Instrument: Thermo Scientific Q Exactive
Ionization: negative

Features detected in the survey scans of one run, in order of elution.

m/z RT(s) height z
173.956 183 4.2e4 -
339.200 183 3.3e4 -
180.981 184 4.6e4 -
79.957 185 2.9e5 -
197.082 185 3.4e4 -
130.040 185 3.5e5 -
384.088 185 1.9e5 1
102.020 185 5.6e4 -
129.006 185 3.9e4 -
116.035 186 2.4e5 -
112.041 186 9.8e4 -
215.103 186 7.7e4 -
497.172 186 5.5e4 -
279.094 186 5.5e4 -
120.987 186 5.3e4 -
177.040 186 4.9e4 -
215.067 186 4.5e4 -
126.020 186 4.0e4 -
127.051 186 3.8e4 -
123.964 187 2.5e5 -
181.014 187 1.3e5 -
173.093 187 6.9e4 -
182.997 187 6.0e4 -
181.029 187 5.8e4 -
149.061 187 5.3e4 -
132.030 187 3.9e4 -
156.030 187 3.8e4 -
206.049 187 3.7e4 -
158.020 187 3.6e4 -
216.099 187 3.6e5 -
231.098 187 3.4e5 -
135.030 187 2.9e5 -
201.113 187 1.2e5 -
127.077 187 1.1e5 -
93.035 187 9.9e4 -
360.071 187 8.6e4 -
250.068 187 7.7e4 -
475.190 187 6.8e4 -
145.062 187 5.3e4 -
125.097 187 5.2e4 -
185.045 187 5.1e4 -
531.084 187 3.3e4 -
362.106 188 3.8e5 1
130.135 188 3.5e5 -
171.066 188 2.6e5 -
337.044 188 2.5e5 -
249.022 188 2.2e5 -
185.082 188 2.2e5 -
259.073 188 1.9e5 -
157.050 188 1.7e5 -
319.094 188 1.7e5 -
350.109 188 1.5e5 -
203.092 188 1.4e5 -
349.080 188 1.4e5 -
184.958 188 1.2e5 -
527.133 188 1.2e5 -
299.092 188 1.2e5 -
144.030 188 1.1e5 -
278.070 188 1.0e5 -
173.057 188 1.0e5 -
263.113 188 9.9e4 -
238.088 188 9.8e4 -
221.067 188 8.4e4 -
199.038 188 7.2e4 -
231.124 188 5.8e4 -
250.039 188 5.7e4 -
215.129 188 5.5e4 -
235.082 188 4.7e4 -
287.034 188 4.6e4 -
230.103 188 4.6e4 -
196.073 188 4.5e4 -
157.014 188 4.3e4 -
333.043 188 4.2e4 -
259.082 188 4.1e4 -
276.054 188 4.0e4 -
139.051 188 3.7e4 -
217.035 188 3.3e4 -
99.006 188 3.2e5 -
187.061 188 3.1e5 -
252.055 188 2.8e5 -
122.976 188 2.7e5 -
305.045 188 2.5e5 1
271.004 188 2.4e5 -
96.960 188 2.0e5 -
105.019 188 1.9e5 -
173.045 188 1.9e5 -
154.966 188 1.4e5 -
245.103 188 1.1e5 -
200.020 188 9.9e4 -
201.040 188 9.2e4 -
238.091 188 8.4e4 -
215.056 188 8.3e4 -
106.981 188 8.2e4 -
207.956 188 7.6e4 -
172.025 188 7.5e4 -
149.045 188 7.4e4 -
213.077 188 7.2e4 -
191.020 188 7.0e4 -
229.108 188 6.7e4 -
227.937 188 5.9e4 -
199.061 188 5.8e4 -
229.072 188 5.7e4 -
142.051 188 5.4e4 -
247.119 188 5.3e4 -
168.981 188 5.2e4 -
133.014 188 5.2e4 -
231.081 188 4.3e4 -
182.046 188 3.9e4 -
257.103 188 3.6e4 -
81.953 188 3.5e4 -
245.139 188 3.5e4 -
167.046 188 3.3e4 -
143.071 189 3.3e5 -
71.013 189 2.4e5 -
238.039 189 2.2e5 -
125.007 189 2.1e5 -
219.087 189 2.0e5 -
217.108 189 1.1e5 -
217.072 189 8.9e4 -
124.991 189 7.1e4 -
249.098 189 7.0e4 -
173.009 189 6.8e4 -
179.056 189 5.6e4 -
247.082 189 4.7e4 -
141.092 189 3.9e4 -
319.140 189 3.8e4 -
170.046 189 3.7e4 -
189.077 189 2.2e5 -
233.103 189 1.1e5 -
237.207 189 1.0e5 -
125.004 189 8.6e4 -
183.066 189 6.6e4 -
275.114 189 5.6e4 -
261.098 189 5.3e4 -
273.098 189 4.6e4 -
166.018 189 4.6e4 -
80.965 189 4.0e4 -
266.081 189 3.9e4 -
180.030 189 3.8e4 -
233.066 189 3.7e4 -
118.005 189 3.5e4 -
171.030 189 3.3e4 -
122.033 190 3.3e5 -
265.083 190 1.8e5 -
231.087 190 1.7e5 -
209.012 190 5.6e4 -
86.025 190 5.3e4 -
307.140 190 4.8e4 -
167.002 190 4.2e4 -
371.020 190 3.9e4 -
349.038 190 3.5e4 -
287.114 190 3.3e4 -
215.092 191 1.8e5 -
143.035 191 9.9e4 -
203.056 191 8.5e4 -
191.056 191 6.4e4 -
194.997 191 4.6e4 -
111.947 191 4.4e4 -
305.124 191 3.6e4 -
134.895 191 3.9e5 -
201.077 191 2.0e5 -
220.028 191 3.7e4 -
96.009 191 3.4e4 -
140.035 192 1.5e5 -
99.045 192 1.4e5 -
136.892 192 1.2e5 -
138.971 192 7.4e4 -
210.008 192 5.0e4 -
135.895 192 5.0e4 -
76.970 192 3.8e4 -
137.072 192 3.5e4 -
246.005 192 1.2e5 -
158.009 192 1.1e5 -
402.359 192 4.4e4 -
95.980 192 4.3e4 -
190.108 192 4.2e4 -
96.045 193 1.2e5 -
182.009 193 5.7e4 -
253.086 194 2.5e5 -
154.051 194 3.5e4 -
175.061 194 2.5e5 -
145.070 194 2.1e5 -
156.001 194 1.1e5 -
313.993 194 5.9e4 -
206.942 194 5.8e4 -
335.171 194 5.3e4 -
177.092 194 4.3e4 -
153.092 194 4.1e4 -
284.267 195 1.6e5 -
184.025 195 1.0e5 -
202.072 195 6.9e4 -
101.057 195 5.5e4 -
197.082 195 3.7e4 -
315.181 195 3.4e4 -
243.010 195 2.0e5 -
279.233 195 3.6e4 -
269.212 196 6.2e4 -
192.105 196 4.5e4 -
379.197 196 3.7e4 -
200.174 196 3.6e4 -
